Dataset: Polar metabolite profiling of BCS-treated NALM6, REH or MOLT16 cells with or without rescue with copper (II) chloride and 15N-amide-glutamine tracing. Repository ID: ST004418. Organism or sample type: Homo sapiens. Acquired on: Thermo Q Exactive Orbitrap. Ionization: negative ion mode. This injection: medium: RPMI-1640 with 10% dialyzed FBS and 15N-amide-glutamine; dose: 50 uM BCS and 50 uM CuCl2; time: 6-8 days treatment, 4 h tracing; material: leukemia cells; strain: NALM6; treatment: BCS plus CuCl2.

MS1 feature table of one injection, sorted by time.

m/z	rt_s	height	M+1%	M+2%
524.976	792	1.7e6	12	4
521.985	792	7.9e5	15	24
171.141	792	2.2e5	-	-
546.944	794	9.4e5	-	-
543.953	794	4.6e5	31	35
272.969	795	5.1e5	-	-
141.021	795	4.5e5	-	-
547.946	795	2.2e5	-	-
345.058	797	6.1e5	15	6
219.016	798	5.8e5	-	-
312.037	798	3.6e5	13	-
409.044	798	2.2e5	-	-
147.032	800	7.8e5	-	-
155.001	800	1.9e5	-	-
349.042	803	5.7e5	12	3
289.021	803	1.8e5	-	-
159.031	805	2.1e5	-	-
455.062	806	2.5e5	19	-
231.016	806	2.4e5	9	-
245.031	806	2.2e5	18	-
147.032	808	8.9e5	-	-
143.000	809	1.8e5	-	-
135.032	811	1.7e6	-	-
207.016	811	2.7e5	-	-
313.005	812	2.9e5	-	-
259.010	812	2.3e5	-	-
147.032	814	9.0e5	-	-
257.982	816	8.7e5	13	21
337.042	818	6.8e5	15	-
229.960	818	4.1e5	7	-
117.021	823	4.4e5	-	-
319.032	831	4.4e5	-	-
117.021	831	4.0e5	-	-
345.058	834	5.3e5	13	-
373.042	834	2.1e5	15	-
685.098	836	3.9e5	26	8
240.052	837	2.6e6	10	-
424.037	837	4.6e5	20	3
641.133	837	3.6e5	27	9
358.019	837	2.4e5	16	12
